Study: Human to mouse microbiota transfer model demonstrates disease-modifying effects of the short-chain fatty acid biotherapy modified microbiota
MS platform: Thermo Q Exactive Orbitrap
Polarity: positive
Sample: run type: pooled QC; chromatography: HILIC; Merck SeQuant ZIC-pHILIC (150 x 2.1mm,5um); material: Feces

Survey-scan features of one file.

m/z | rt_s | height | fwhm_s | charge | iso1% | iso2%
224.9797 | 1130 | 3.1e5 | 50 | - | - | -
222.9116 | 1130 | 2.0e5 | 77 | - | - | -
142.9390 | 1131 | 1.0e6 | 44 | - | - | -
202.9979 | 1131 | 4.4e5 | 37 | - | - | -
239.9228 | 1131 | 2.4e5 | 64 | - | - | -
340.3165 | 1131 | 2.4e5 | 19 | - | - | -
240.9571 | 1131 | 2.2e5 | 49 | - | - | -
131.1017 | 1131 | 2.0e5 | 9 | - | - | -
212.1237 | 1131 | 1.9e5 | 12 | - | - | -
257.9329 | 1131 | 1.6e5 | 21 | - | - | -
212.1126 | 1131 | 1.4e5 | 11 | - | - | -
244.0243 | 1132 | 1.8e5 | 36 | - | - | -
297.8978 | 1132 | 1.7e5 | 18 | - | - | -
212.0791 | 1135 | 1.9e5 | 8 | - | - | -
102.0341 | 1135 | 1.7e5 | 4 | - | - | -
131.1287 | 1135 | 1.7e5 | 13 | - | - | -
304.8604 | 1136 | 2.3e5 | 94 | - | - | -
132.1156 | 1136 | 1.5e5 | 24 | - | - | -
343.3077 | 1138 | 2.4e5 | 34 | - | - | -
204.9138 | 1139 | 2.8e5 | 84 | - | - | -
198.8969 | 1141 | 2.2e5 | 59 | - | - | -
302.5657 | 1141 | 1.6e5 | 5 | 3 | 67 | -
340.3377 | 1142 | 1.6e5 | 5 | - | - | -
340.3161 | 1145 | 1.8e5 | 8 | - | - | -
327.6830 | 1146 | 1.7e5 | 29 | - | - | -
155.1184 | 1146 | 1.6e5 | 55 | - | - | -
100.1124 | 1148 | 2.0e5 | 119 | - | - | -
340.2943 | 1149 | 1.8e5 | 10 | - | - | -
340.2265 | 1150 | 3.0e5 | 183 | - | - | -
294.2192 | 1156 | 3.3e5 | 111 | - | - | -
254.1867 | 1156 | 3.1e5 | 106 | - | - | -
212.1292 | 1157 | 2.2e5 | 17 | - | - | -
212.0569 | 1157 | 1.7e5 | 7 | - | - | -
270.8856 | 1157 | 1.4e5 | 92 | - | - | -
340.3406 | 1158 | 2.0e5 | 11 | - | - | -
212.1351 | 1158 | 1.5e5 | 13 | - | - | -
212.0790 | 1162 | 1.8e5 | 6 | - | - | -
300.7067 | 1164 | 1.7e5 | 13 | - | - | -
234.9182 | 1167 | 1.7e5 | 65 | - | - | -
180.0450 | 1169 | 2.4e5 | 77 | - | - | -
164.9305 | 1169 | 1.8e5 | 31 | - | - | -
340.7187 | 1172 | 1.5e5 | 85 | - | - | -
268.8938 | 1173 | 3.6e5 | 146 | - | - | -
168.9466 | 1174 | 2.4e5 | 86 | - | - | -
85.0640 | 1174 | 1.7e5 | 320 | - | - | -
359.2344 | 1175 | 2.2e5 | 12 | - | - | -
413.7913 | 1175 | 1.6e5 | 65 | - | - | -
659.8255 | 1176 | 1.9e5 | 8 | - | - | -
453.4103 | 1177 | 1.6e5 | 100 | - | - | -
251.1758 | 1177 | 1.6e5 | 21 | - | - | -
203.1074 | 1177 | 1.4e5 | 160 | - | - | -
714.4768 | 1179 | 2.2e5 | 10 | - | - | -
413.2887 | 1180 | 2.7e5 | 58 | - | - | -
340.2039 | 1181 | 2.1e5 | 22 | - | - | -
340.3274 | 1181 | 2.1e5 | 6 | - | - | -
212.1286 | 1181 | 1.9e5 | 6 | - | - | -
714.7294 | 1182 | 3.0e5 | 11 | - | - | -
277.1804 | 1182 | 2.4e5 | 129 | - | - | -
277.7314 | 1182 | 1.5e5 | 63 | - | - | -
395.2162 | 1183 | 2.7e5 | 139 | - | - | -
659.7484 | 1183 | 1.9e5 | 13 | - | - | -
452.3596 | 1183 | 1.7e5 | 50 | - | - | -
166.0650 | 1185 | 2.4e5 | 96 | - | - | -
714.5611 | 1186 | 3.6e5 | 9 | - | - | -
714.8109 | 1186 | 3.1e5 | 23 | - | - | -
292.9091 | 1186 | 1.7e5 | 51 | - | - | -
89.0711 | 1188 | 5.1e5 | 271 | - | - | -
714.6446 | 1188 | 3.1e5 | 24 | - | - | -
659.9793 | 1188 | 3.0e5 | 12 | - | - | -
612.6253 | 1188 | 2.0e5 | 11 | - | - | -
212.0790 | 1189 | 2.1e5 | 11 | - | - | -
659.5949 | 1189 | 1.7e5 | 19 | - | - | -
340.2170 | 1190 | 3.8e5 | 301 | - | - | -
612.6948 | 1191 | 2.9e5 | 13 | - | - | -
340.2036 | 1191 | 1.9e5 | 13 | - | - | -
659.8262 | 1192 | 3.4e5 | 9 | - | - | -
340.3034 | 1192 | 3.1e5 | 148 | - | - | -
375.2401 | 1192 | 2.5e5 | 161 | - | - | -
713.3902 | 1192 | 2.0e5 | 9 | - | - | -
659.6732 | 1193 | 2.6e5 | 20 | - | - | -
340.1912 | 1193 | 2.2e5 | 29 | 2 | 34 | -
660.0581 | 1193 | 1.8e5 | 21 | - | - | -
714.9799 | 1193 | 1.6e5 | 8 | - | - | -
238.6368 | 1193 | 1.5e5 | 23 | - | - | -
170.1180 | 1194 | 2.9e5 | 476 | - | - | -
205.1553 | 1195 | 3.7e5 | 28 | - | - | -
612.9810 | 1195 | 2.0e5 | 7 | - | - | -
779.5186 | 1195 | 1.5e5 | 13 | - | - | -
340.3160 | 1196 | 2.1e5 | 47 | - | - | -
612.9110 | 1196 | 2.1e5 | 19 | - | - | -
100.0758 | 1198 | 4.0e5 | 268 | - | - | -
714.8944 | 1198 | 1.7e5 | 17 | - | - | -
714.7281 | 1201 | 2.5e5 | 7 | - | - | -
612.7683 | 1201 | 2.0e5 | 31 | - | - | -
340.2942 | 1204 | 1.9e5 | 9 | - | - | -
714.7234 | 1205 | 2.6e5 | 3 | - | - | -
212.0620 | 1206 | 1.5e5 | 23 | - | - | -
340.3268 | 1208 | 2.5e5 | 12 | - | - | -
226.9371 | 1208 | 2.1e5 | 120 | - | - | -
102.0341 | 1209 | 1.8e5 | 21 | - | - | -
636.4052 | 1210 | 2.1e5 | 12 | - | - | -
659.9049 | 1210 | 1.6e5 | 10 | - | - | -
388.2533 | 1211 | 3.3e5 | 310 | - | - | -
206.1659 | 1211 | 3.0e5 | 135 | - | - | -
208.1340 | 1211 | 1.5e5 | 9 | - | - | -
212.1287 | 1214 | 2.4e5 | 19 | - | - | -
214.6478 | 1219 | 4.5e5 | 14 | - | - | -
340.2040 | 1222 | 1.8e5 | 16 | - | - | -
212.0685 | 1222 | 1.4e5 | 15 | - | - | -
310.1697 | 1223 | 2.4e5 | 25 | - | - | -
238.1555 | 1225 | 2.9e5 | 27 | - | - | -
229.6527 | 1225 | 2.7e5 | 12 | - | - | -
168.1259 | 1225 | 1.6e5 | 77 | - | - | -
186.9447 | 1226 | 4.9e5 | 186 | - | - | -
89.1075 | 1227 | 4.6e5 | 221 | - | - | -
212.1125 | 1227 | 1.9e5 | 8 | - | - | -
340.3154 | 1228 | 1.6e5 | 15 | - | - | -
158.1656 | 1230 | 8.6e5 | 185 | - | - | -
202.9224 | 1230 | 6.7e5 | 188 | - | - | -
225.1324 | 1230 | 2.3e5 | 174 | - | - | -
340.2264 | 1231 | 3.6e5 | 58 | - | - | -
96.9575 | 1232 | 5.9e5 | 150 | - | - | -
290.2083 | 1232 | 2.3e5 | 112 | - | - | -
224.1764 | 1233 | 4.3e5 | 165 | - | - | -
236.8976 | 1233 | 2.4e5 | 127 | - | - | -
342.2659 | 1233 | 1.6e5 | 31 | - | - | -
318.2031 | 1234 | 3.6e5 | 140 | - | - | -
115.1232 | 1234 | 2.5e5 | 77 | - | - | -
243.1585 | 1234 | 2.2e5 | 12 | - | - | -
136.9503 | 1234 | 2.0e5 | 154 | - | - | -
372.2501 | 1236 | 1.8e5 | 56 | - | - | -
462.3503 | 1237 | 1.6e5 | 58 | - | - | -
162.9296 | 1238 | 8.4e5 | 192 | - | - | -
659.7483 | 1238 | 2.2e5 | 8 | - | - | -
340.1806 | 1239 | 1.4e5 | 8 | - | - | -
104.1144 | 1240 | 2.7e5 | 15 | - | - | -
202.1921 | 1241 | 6.3e5 | 286 | - | - | -
122.0066 | 1241 | 5.9e5 | 492 | - | - | -
120.9725 | 1241 | 4.3e5 | 193 | - | - | -
207.6400 | 1241 | 2.0e5 | 12 | - | - | -
212.1294 | 1241 | 1.8e5 | 11 | - | - | -
103.1232 | 1242 | 2.7e5 | 185 | - | - | -
352.2534 | 1242 | 1.8e5 | 16 | - | - | -
142.1173 | 1242 | 1.6e5 | 89 | - | - | -
235.1183 | 1242 | 1.4e5 | 87 | - | - | -
86.0966 | 1242 | 1.4e5 | 144 | - | - | -
275.1725 | 1242 | 1.4e5 | 18 | - | - | -
210.1370 | 1244 | 1.7e5 | 41 | - | - | -
104.1198 | 1245 | 1.8e5 | 6 | - | - | -
175.1447 | 1246 | 1.3e6 | 15 | - | - | -
296.1975 | 1250 | 5.0e5 | 183 | - | - | -
142.0519 | 1252 | 2.0e5 | 17 | - | - | -
94.0452 | 1252 | 1.5e5 | 7 | - | - | -
89.0711 | 1253 | 7.1e5 | 63 | - | - | -
282.1577 | 1253 | 3.0e5 | 87 | 2 | 32 | -
298.1881 | 1254 | 3.6e5 | 14 | - | - | -
340.1920 | 1254 | 1.8e5 | 17 | - | - | -
340.3405 | 1254 | 1.7e5 | 10 | - | - | -
212.0613 | 1254 | 1.5e5 | 13 | - | - | -
236.1509 | 1255 | 2.2e5 | 14 | - | - | -
326.8842 | 1255 | 1.7e5 | 25 | - | - | -
247.6586 | 1256 | 2.3e5 | 15 | - | - | -
353.2187 | 1258 | 2.1e5 | 12 | - | - | -
262.1432 | 1260 | 1.5e5 | 38 | - | - | -
302.8694 | 1261 | 1.7e5 | 125 | - | - | -
224.1399 | 1262 | 4.2e5 | 13 | 1 | 18 | -
174.1607 | 1262 | 3.2e5 | 137 | - | - | -
144.1386 | 1263 | 1.9e5 | 18 | - | - | -
130.0866 | 1264 | 9.8e5 | 14 | 1 | 10 | -
233.1500 | 1266 | 2.4e5 | 12 | - | - | -
200.1764 | 1266 | 1.7e5 | 46 | - | - | -
189.1784 | 1267 | 1.0e6 | 15 | 1 | 8 | -
189.1462 | 1267 | 5.5e5 | 10 | - | - | -
189.1370 | 1267 | 3.8e5 | 11 | - | - | -
140.0822 | 1267 | 2.2e5 | 36 | - | - | -
263.9110 | 1267 | 1.8e5 | 75 | - | - | -
189.0941 | 1267 | 1.7e5 | 12 | - | - | -
189.1886 | 1268 | 5.5e5 | 9 | - | - | -
137.9843 | 1268 | 5.2e5 | 568 | - | - | -
189.1275 | 1268 | 4.6e5 | 9 | - | - | -
260.9125 | 1268 | 2.6e5 | 136 | - | - | -
340.3271 | 1268 | 2.1e5 | 5 | 2 | 41 | -
212.0569 | 1268 | 1.7e5 | 6 | - | - | -
340.1822 | 1268 | 1.7e5 | 7 | - | - | -
239.9646 | 1268 | 1.6e5 | 30 | - | - | -
124.0042 | 1268 | 1.5e5 | 105 | - | - | -
92.0708 | 1268 | 1.4e5 | 29 | - | - | -
220.9201 | 1269 | 3.5e5 | 149 | - | - | -
102.0341 | 1269 | 1.6e5 | 17 | - | - | -
100.0759 | 1269 | 4.0e5 | 131 | - | - | -
122.5474 | 1269 | 1.7e5 | 13 | - | - | -
212.0683 | 1269 | 1.7e5 | 17 | - | - | -
101.9844 | 1269 | 1.4e5 | 81 | - | - | -
267.1074 | 1270 | 6.1e5 | 38 | 1 | 15 | -
139.0982 | 1270 | 2.7e5 | 37 | - | - | -
140.0217 | 1270 | 2.0e5 | 255 | - | - | -
125.0382 | 1271 | 1.0e6 | 494 | 1 | 5 | -
144.0481 | 1273 | 8.5e5 | 37 | 1 | 8 | 6
272.1974 | 1273 | 7.4e5 | 154 | - | - | -
195.9752 | 1274 | 2.1e5 | 128 | - | - | -
157.0289 | 1277 | 2.9e5 | 389 | - | - | -
89.0711 | 1279 | 6.9e5 | 10 | - | - | -
144.1262 | 1279 | 1.5e5 | 30 | - | - | -
337.2240 | 1281 | 1.9e5 | 118 | - | - | -
340.1920 | 1282 | 1.4e5 | 19 | - | - | -
100.1121 | 1284 | 2.2e5 | 27 | - | - | -
166.0901 | 1285 | 9.0e5 | 193 | - | - | -
287.2446 | 1285 | 4.8e5 | 62 | 1 | 20 | -
117.0741 | 1285 | 3.6e5 | 13 | - | - | -
115.0869 | 1287 | 1.5e6 | 13 | 1 | 8 | -
177.0873 | 1287 | 2.5e5 | 13 | - | - | -
212.0619 | 1288 | 1.6e5 | 7 | - | - | -
155.0799 | 1288 | 1.6e5 | 13 | - | - | -
156.1500 | 1289 | 9.6e5 | 164 | - | - | -
123.5945 | 1289 | 6.1e5 | 8 | - | - | -
197.0093 | 1289 | 3.4e5 | 272 | - | - | -
102.0341 | 1289 | 2.1e5 | 5 | - | - | -
158.6339 | 1289 | 2.0e5 | 9 | - | - | -
182.1029 | 1289 | 2.0e5 | 132 | - | - | -
164.0674 | 1291 | 1.3e6 | 509 | - | - | -
212.0789 | 1291 | 1.5e5 | 6 | - | - | -
171.9599 | 1292 | 2.2e5 | 261 | - | - | -
319.1621 | 1293 | 1.6e5 | 19 | - | - | -
181.0314 | 1293 | 1.5e5 | 88 | - | - | -
155.9823 | 1293 | 4.5e5 | 383 | - | - | -
94.0452 | 1293 | 2.4e5 | 8 | - | - | -
143.0489 | 1293 | 2.4e5 | 93 | - | - | -
304.9378 | 1299 | 1.8e5 | 93 | - | - | -
100.1120 | 1300 | 2.0e5 | 37 | - | - | -
212.1293 | 1300 | 1.5e5 | 12 | - | - | -
141.0513 | 1301 | 1.3e6 | 610 | - | - | -
161.1289 | 1301 | 2.0e5 | 14 | - | - | -
281.9217 | 1302 | 1.5e5 | 38 | - | - | -
240.9987 | 1309 | 1.7e5 | 91 | - | - | -
212.0789 | 1310 | 1.5e5 | 17 | - | - | -
212.0614 | 1315 | 1.6e5 | 14 | - | - | -
189.1353 | 1320 | 6.0e5 | 20 | - | - | -
232.6526 | 1324 | 1.9e5 | 32 | - | - | -
235.0815 | 1325 | 2.3e5 | 34 | - | - | -
147.0928 | 1330 | 4.5e5 | 10 | - | - | -
147.1363 | 1330 | 3.6e5 | 7 | - | - | -
310.0756 | 1330 | 3.2e5 | 17 | - | - | -
212.0621 | 1330 | 2.3e5 | 10 | - | - | -
290.0900 | 1330 | 1.9e5 | 21 | - | - | -
309.1663 | 1330 | 1.7e5 | 17 | - | - | -
130.1047 | 1330 | 1.7e5 | 14 | - | - | -
315.0395 | 1330 | 1.5e5 | 15 | - | - | -
226.0870 | 1331 | 6.2e5 | 15 | - | - | -
239.1066 | 1331 | 3.8e5 | 22 | - | - | -
291.0246 | 1331 | 1.9e5 | 18 | - | - | -
265.1767 | 1331 | 1.7e5 | 20 | - | - | -
212.0682 | 1331 | 1.5e5 | 15 | - | - | -
331.0169 | 1331 | 1.4e5 | 15 | - | - | -
251.1360 | 1331 | 1.4e5 | 11 | - | - | -
434.1993 | 1332 | 4.7e5 | 11 | 1 | 33 | -
416.2395 | 1332 | 3.4e5 | 20 | 1 | 29 | -
209.0753 | 1332 | 3.3e5 | 16 | - | - | -
212.1295 | 1332 | 2.3e5 | 10 | - | - | -
191.1032 | 1333 | 1.3e6 | 15 | 1 | 9 | -
129.1026 | 1333 | 1.0e6 | 13 | - | - | -
191.0773 | 1333 | 5.9e5 | 14 | - | - | -
148.1103 | 1333 | 5.5e5 | 12 | - | - | -
210.1094 | 1333 | 4.6e5 | 14 | - | - | -
177.1280 | 1333 | 2.2e5 | 295 | - | - | -
101.1075 | 1333 | 1.5e5 | 19 | - | - | -
244.0972 | 1333 | 1.4e5 | 13 | - | - | -
147.1035 | 1334 | 4.9e5 | 13 | - | - | -
225.0530 | 1334 | 4.0e5 | 15 | - | - | -
289.0958 | 1334 | 3.4e5 | 19 | - | - | -
212.0789 | 1334 | 2.7e5 | 34 | - | - | -
249.0676 | 1334 | 2.1e5 | 15 | - | - | -
147.1616 | 1334 | 1.6e5 | 14 | - | - | -
231.0696 | 1335 | 1.9e5 | 17 | - | - | -
130.0763 | 1335 | 1.8e5 | 10 | - | - | -
267.1130 | 1335 | 1.6e5 | 15 | - | - | -
236.0734 | 1335 | 1.6e5 | 30 | - | - | -
283.0431 | 1336 | 1.4e5 | 19 | - | - | -
88.0757 | 1337 | 1.6e5 | 81 | - | - | -
212.1230 | 1337 | 1.6e5 | 16 | - | - | -
103.1232 | 1339 | 2.4e5 | 57 | - | - | -
100.1121 | 1340 | 1.8e5 | 27 | - | - | -
234.1819 | 1340 | 1.7e5 | 144 | - | - | -
212.0577 | 1347 | 2.0e5 | 5 | - | - | -
212.1283 | 1348 | 2.2e5 | 5 | - | - | -
94.0453 | 1351 | 1.8e5 | 5 | - | - | -
212.0623 | 1369 | 2.2e5 | 12 | - | - | -
471.3767 | 1373 | 1.6e5 | 45 | - | - | -
212.1290 | 1393 | 2.7e5 | 21 | - | - | -
100.0759 | 1394 | 2.9e5 | 8 | - | - | -
154.9482 | 1398 | 2.5e5 | 287 | - | - | -
175.1522 | 1400 | 2.0e5 | 8 | - | - | -
212.0565 | 1402 | 2.1e5 | 23 | - | - | -
175.0899 | 1404 | 4.3e5 | 12 | 1 | 15 | -
175.1355 | 1405 | 9.3e5 | 22 | - | - | -
158.0926 | 1405 | 5.0e5 | 20 | - | - | -
255.0980 | 1405 | 3.8e5 | 38 | - | - | -
100.0759 | 1405 | 3.6e5 | 16 | - | - | -
175.1809 | 1405 | 2.2e5 | 16 | - | - | -
102.0341 | 1405 | 1.8e5 | 12 | - | - | -
122.5474 | 1405 | 1.7e5 | 22 | - | - | -
175.0939 | 1406 | 8.1e5 | 16 | - | - | -
386.2074 | 1406 | 6.0e5 | 17 | - | - | -
212.0615 | 1406 | 3.3e5 | 18 | - | - | -
313.0009 | 1406 | 1.4e5 | 10 | - | - | -
175.1037 | 1407 | 8.6e5 | 20 | - | - | -
219.1095 | 1407 | 8.2e5 | 21 | - | - | -
175.0989 | 1407 | 4.1e5 | 17 | - | - | -
177.1238 | 1407 | 3.5e5 | 16 | - | - | -
197.1013 | 1407 | 3.4e5 | 19 | - | - | -
175.1320 | 1409 | 5.2e5 | 21 | - | - | -
88.0758 | 1409 | 1.6e5 | 24 | - | - | -
175.1765 | 1409 | 1.6e5 | 17 | - | - | -
157.1091 | 1412 | 1.6e5 | 12 | - | - | -
215.6737 | 1412 | 1.4e5 | 42 | - | - | -
176.1163 | 1413 | 1.2e6 | 22 | - | - | -
175.1402 | 1414 | 4.9e5 | 19 | - | - | -
130.0979 | 1414 | 4.1e5 | 22 | - | - | -
212.0790 | 1414 | 3.8e5 | 50 | - | - | -
175.0624 | 1414 | 1.8e5 | 13 | - | - | -
212.1124 | 1415 | 2.6e5 | 36 | - | - | -
212.1294 | 1417 | 3.3e5 | 10 | - | - | -
175.1447 | 1418 | 5.7e5 | 21 | - | - | -
260.9128 | 1423 | 2.3e5 | 284 | - | - | -
175.0940 | 1423 | 2.0e5 | 8 | - | - | -
89.0711 | 1428 | 2.9e5 | 228 | - | - | -
212.1349 | 1428 | 1.4e5 | 4 | - | - | -
102.0341 | 1429 | 1.4e5 | 18 | - | - | -
111.0394 | 1430 | 1.6e5 | 10 | - | - | -
94.0453 | 1430 | 1.5e5 | 7 | - | - | -
212.1294 | 1433 | 3.5e5 | 8 | - | - | -
212.0564 | 1433 | 2.8e5 | 8 | - | - | -
88.0756 | 1435 | 1.4e5 | 18 | - | - | -
102.0341 | 1444 | 3.4e5 | 4 | - | - | -
100.0759 | 1445 | 3.6e5 | 48 | - | - | -
212.1124 | 1453 | 3.3e5 | 31 | - | - | -
212.0621 | 1460 | 5.8e5 | 12 | - | - | -
212.1351 | 1460 | 3.7e5 | 14 | - | - | -
88.0756 | 1460 | 1.6e5 | 26 | - | - | -
212.1292 | 1461 | 3.4e5 | 9 | - | - | -
212.1346 | 1474 | 2.7e5 | 7 | - | - | -
212.0680 | 1487 | 4.3e5 | 8 | - | - | -
102.0341 | 1491 | 3.8e5 | 4 | - | - | -
111.0395 | 1491 | 3.5e5 | 5 | - | - | -
212.1288 | 1491 | 4.3e5 | 20 | - | - | -
88.0758 | 1491 | 1.7e5 | 34 | - | - | -
212.1778 | 1492 | 1.5e5 | 23 | - | - | -
241.1552 | 1493 | 3.4e5 | 254 | - | - | -
212.0569 | 1493 | 2.8e5 | 16 | - | - | -
212.0617 | 1501 | 5.6e5 | 7 | - | - | -
212.1293 | 1510 | 6.1e5 | 13 | - | - | -
88.0756 | 1510 | 1.7e5 | 10 | - | - | -
190.1082 | 1512 | 2.9e5 | 275 | - | - | -
256.1662 | 1512 | 1.8e5 | 134 | - | - | -
212.1764 | 1512 | 1.5e5 | 6 | - | - | -
88.0757 | 1521 | 1.8e5 | 8 | - | - | -
212.1334 | 1526 | 6.0e5 | 6 | - | - | -
212.0532 | 1526 | 3.0e5 | 6 | - | - | -
212.1399 | 1527 | 1.6e5 | 15 | - | - | -
212.0625 | 1530 | 5.6e5 | 9 | - | - | -
212.1235 | 1530 | 3.9e5 | 7 | - | - | -
212.1291 | 1531 | 4.1e5 | 16 | - | - | -
170.9261 | 1532 | 1.5e5 | 115 | - | - | -
212.0873 | 1535 | 1.3e6 | 8 | - | - | -
88.0757 | 1535 | 1.7e5 | 36 | - | - | -
212.0512 | 1548 | 1.5e5 | 7 | - | - | -
212.0616 | 1552 | 4.5e5 | 4 | - | - | -
103.0868 | 1554 | 2.1e5 | 7 | - | - | -
212.1746 | 1554 | 1.5e5 | 21 | - | - | -
212.0147 | 1556 | 1.5e5 | 8 | - | - | -
212.1289 | 1557 | 3.6e5 | 7 | - | - | -
114.9555 | 1557 | 1.7e5 | 126 | - | - | -
88.0757 | 1564 | 1.5e5 | 7 | - | - | -
212.1289 | 1566 | 3.8e5 | 11 | - | - | -
100.0245 | 1567 | 6.7e5 | 178 | - | - | -
212.0874 | 1568 | 1.1e6 | 13 | - | - | -
100.0759 | 1573 | 3.8e5 | 133 | - | - | -
88.0757 | 1573 | 1.8e5 | 28 | - | - | -
130.9332 | 1576 | 5.5e5 | 244 | - | - | -
212.1764 | 1576 | 1.6e5 | 6 | - | - | -
212.1348 | 1581 | 3.6e5 | 14 | - | - | -
212.0556 | 1586 | 3.7e5 | 22 | - | - | -
102.0915 | 1589 | 5.7e5 | 73 | - | - | -
89.1075 | 1591 | 2.2e5 | 203 | - | - | -
212.0136 | 1592 | 1.4e5 | 11 | - | - | -
212.1292 | 1596 | 5.4e5 | 13 | - | - | -
116.0022 | 1596 | 3.9e5 | 294 | - | - | -
281.9219 | 1596 | 1.5e5 | 283 | - | - | -
212.1124 | 1605 | 4.0e5 | 6 | - | - | -
132.9662 | 1605 | 2.2e5 | 132 | - | - | -
236.8980 | 1607 | 2.6e5 | 283 | - | - | -
212.1399 | 1611 | 1.6e5 | 16 | - | - | -
212.1292 | 1614 | 5.0e5 | 21 | - | - | -
302.8697 | 1614 | 1.9e5 | 144 | - | - | -
212.0617 | 1616 | 5.6e5 | 6 | - | - | -
100.0758 | 1616 | 3.6e5 | 25 | - | - | -
96.9575 | 1618 | 6.3e5 | 349 | - | - | -
212.1353 | 1618 | 3.0e5 | 7 | - | - | -
268.8943 | 1618 | 2.2e5 | 72 | - | - | -
250.0517 | 1619 | 7.2e5 | 200 | - | - | -
290.0896 | 1623 | 2.0e5 | 10 | - | - | -
